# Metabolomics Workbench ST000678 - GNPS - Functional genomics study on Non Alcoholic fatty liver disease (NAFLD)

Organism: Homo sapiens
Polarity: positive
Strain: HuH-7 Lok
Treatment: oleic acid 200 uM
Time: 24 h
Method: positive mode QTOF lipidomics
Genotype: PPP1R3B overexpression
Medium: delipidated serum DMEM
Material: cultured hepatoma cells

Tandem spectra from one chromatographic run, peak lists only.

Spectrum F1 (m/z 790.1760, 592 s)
184.0711 <255>
185.0767 <13>
186.0858 <27>
267.2908 <81>
285.2397 <67>
491.4123 <88>
493.4184 <44>
495.4442 <29>
517.4034 <30>
517.4352 <158>
519.4343 <231>
519.4590 <135>
521.4131 <45>
521.4591 <999>
523.4665 <30>
523.4955 <76>
545.4428 <46>
545.4783 <46>
547.4585 <45>
547.4763 <246>
547.4969 <62>
549.4844 <62>
549.5298 <62>
573.4722 <87>
575.4863 <48>
575.5049 <16>
605.5463 <285>
605.5660 <81>
649.5353 <210>

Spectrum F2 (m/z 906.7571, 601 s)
293.2259 <6>
299.2598 <5>
311.2423 <15>
339.2911 <19>
559.4731 <13>
561.4884 <204>
571.4736 <10>
573.4883 <5>
575.5021 <32>
577.5215 <15>
583.4700 <9>
585.4828 <6>
589.5224 <31>
591.5399 <21>
597.4819 <10>
603.5337 <170>
605.5499 <15>
607.4766 <13>
607.5297 <23>
609.4872 <17>
619.4809 <13>
619.5203 <7>
621.4879 <28>
623.5045 <8>
635.5059 <30>
637.5221 <47>
647.5055 <11>
649.5224 <24>
651.5415 <6>
824.6890 <16>
871.7173 <6>
871.7708 <6>
888.8061 <8>
888.8433 <5>
889.7343 <49>
906.7632 <999>

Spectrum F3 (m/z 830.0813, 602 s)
163.1111 <46>
233.1985 <55>
282.2773 <160>
339.2887 <67>
495.4382 <785>
507.4328 <112>
507.4542 <79>
521.4575 <705>
523.4390 <62>
523.4749 <722>
533.4515 <209>
535.4800 <126>
545.4495 <191>
547.4565 <64>
547.4884 <127>
547.5223 <85>
548.5410 <85>
549.4564 <149>
549.4890 <709>
551.4753 <64>
551.4911 <138>
557.4726 <86>
559.4533 <107>
559.4778 <274>
561.4862 <539>
563.4755 <65>
563.5148 <65>
573.4684 <87>
573.4909 <228>
575.4988 <171>
575.5208 <152>
575.5682 <87>
577.5144 <999>
601.5181 <67>
811.7485 <233>
813.6943 <207>

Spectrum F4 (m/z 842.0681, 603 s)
88.1118 <145>
107.0522 <55>
184.0737 <72>
233.1849 <161>
243.2087 <62>
339.3069 <170>
543.4417 <216>
549.4835 <155>
553.4907 <62>
559.4658 <188>
559.5106 <125>
561.5021 <63>
571.4772 <126>
573.4887 <999>
573.5143 <127>
575.4927 <278>
575.5114 <254>
599.5024 <291>
601.5223 <130>
823.7235 <152>
825.6979 <448>
837.6868 <530>
837.7224 <306>

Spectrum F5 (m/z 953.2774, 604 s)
88.1081 <30>
93.0693 <20>
109.1057 <33>
147.0557 <38>
221.0790 <31>
267.0068 <86>
281.0553 <53>
297.0857 <36>
341.0163 <107>
343.0127 <175>
355.0710 <468>
356.0713 <119>
371.1011 <434>
372.1030 <61>
429.0873 <282>
445.1142 <218>
445.1338 <66>
445.1538 <44>
447.1125 <111>
447.1334 <44>
494.3885 <140>
495.4017 <23>
510.3931 <47>
547.4771 <49>
575.5252 <101>
603.5145 <52>
603.5457 <361>
605.5237 <181>
605.5671 <26>
625.4930 <52>
653.5046 <80>
764.6646 <29>
846.5481 <122>
917.8702 <32>
949.7490 <129>
953.2773 <999>

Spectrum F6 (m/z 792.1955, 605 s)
183.1744 <13>
237.2259 <75>
493.4089 <43>
493.4297 <504>
495.4434 <260>
519.4492 <266>
521.4584 <999>
523.4686 <837>
523.4958 <100>
523.5106 <33>
547.4714 <552>
549.4712 <228>
549.4967 <177>
575.5098 <303>
603.5495 <48>
607.5558 <24>
651.5346 <124>

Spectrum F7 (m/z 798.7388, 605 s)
184.0741 <11>
391.2822 <7>
495.4353 <9>
496.4449 <28>
496.4641 <9>
497.4429 <58>
498.4497 <61>
499.4550 <37>
521.4563 <11>
522.4575 <22>
523.4659 <81>
524.4677 <111>
525.4749 <123>
526.4789 <70>
527.4852 <56>
550.4756 <9>
550.4997 <15>
551.4901 <52>
552.4980 <105>
553.4978 <65>
554.5204 <15>
578.5288 <13>
579.5184 <19>
579.5438 <12>
580.5338 <54>
581.5294 <26>
581.5479 <17>
781.7081 <12>
796.1516 <7>
798.7377 <999>

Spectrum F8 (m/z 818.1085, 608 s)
135.1168 <15>
233.1872 <17>
265.2537 <35>
285.2479 <19>
289.2487 <19>
311.2537 <26>
313.2755 <24>
495.4423 <68>
509.4564 <11>
518.5344 <15>
519.3857 <20>
519.4443 <233>
521.4577 <172>
523.4861 <13>
533.4600 <11>
535.4448 <11>
535.4719 <35>
545.4573 <199>
546.4326 <17>
547.4741 <473>
548.4672 <35>
549.4880 <999>
551.5051 <88>
563.5085 <38>
573.4916 <195>
575.5065 <253>
577.5334 <62>
578.5363 <12>
601.5314 <32>
601.5538 <12>
603.5116 <20>
603.5428 <30>
760.6016 <14>
783.7095 <28>
800.8159 <30>
801.6976 <77>

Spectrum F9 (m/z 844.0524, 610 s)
121.1046 <11>
184.0756 <14>
233.1878 <60>
236.2443 <12>
265.2454 <20>
289.2500 <17>
311.2587 <60>
313.2708 <42>
519.4470 <43>
521.4382 <67>
521.4649 <90>
523.4694 <63>
537.4794 <20>
543.4631 <35>
545.4616 <279>
547.4717 <172>
547.5196 <12>
549.4671 <35>
549.4971 <47>
571.4778 <88>
573.4935 <400>
574.4892 <36>
575.5010 <999>
577.5081 <148>
577.5397 <18>
577.5616 <18>
599.4946 <28>
599.5186 <18>
601.5021 <25>
601.5284 <25>
603.5411 <28>
827.6934 <22>
827.7284 <107>

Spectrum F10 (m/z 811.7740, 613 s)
184.0726 <60>
509.4543 <136>
510.4620 <380>
511.4643 <611>
512.4652 <382>
521.4528 <50>
522.4614 <106>
523.4683 <209>
524.4720 <284>
525.4808 <292>
526.4843 <195>
535.4746 <113>
536.4758 <451>
537.4800 <949>
538.4860 <999>
539.4951 <714>
540.4998 <497>
549.4905 <110>
550.4934 <339>
551.4948 <804>
552.4990 <595>
553.5158 <57>
554.5165 <60>
563.5024 <81>
564.5092 <299>
565.5104 <673>
566.5128 <565>
567.5348 <63>
568.5234 <42>
578.5258 <96>
579.5298 <223>
580.5278 <187>
593.5411 <58>
794.7327 <68>

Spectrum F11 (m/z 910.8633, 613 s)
262.2531 <67>
289.2529 <41>
311.2600 <70>
325.2744 <45>
337.2736 <60>
339.2897 <135>
535.4753 <50>
537.4881 <58>
547.4678 <167>
561.4885 <108>
563.5002 <128>
573.4896 <234>
575.5034 <255>
577.5194 <71>
585.4875 <83>
587.5043 <646>
589.5181 <448>
599.5018 <158>
601.5200 <787>
603.5344 <176>
610.5905 <143>
611.5034 <627>
613.5189 <648>
615.5328 <136>
623.5051 <46>
625.5191 <266>
627.5384 <84>
637.5214 <77>
639.5357 <494>
641.5510 <88>
651.5360 <71>
653.5537 <41>
875.7469 <133>
892.8506 <846>
893.7620 <999>
907.8807 <56>

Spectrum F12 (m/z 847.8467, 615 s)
235.2051 <19>
239.2359 <20>
265.2526 <24>
266.2555 <13>
271.2418 <14>
285.2412 <16>
289.2528 <22>
290.2547 <14>
313.2741 <53>
314.2775 <32>
339.2901 <30>
340.2931 <18>
522.4610 <14>
523.4732 <175>
524.4761 <272>
545.4539 <12>
546.4603 <21>
547.4728 <367>
548.4760 <550>
549.4881 <93>
550.4919 <165>
551.5035 <25>
552.5076 <49>
573.4882 <285>
574.4916 <503>
575.5048 <163>
576.5070 <331>
577.5186 <693>
578.5214 <999>
601.5194 <44>
602.5233 <110>
603.5353 <56>
604.5389 <137>
812.7233 <38>
830.7331 <138>
845.0466 <40>
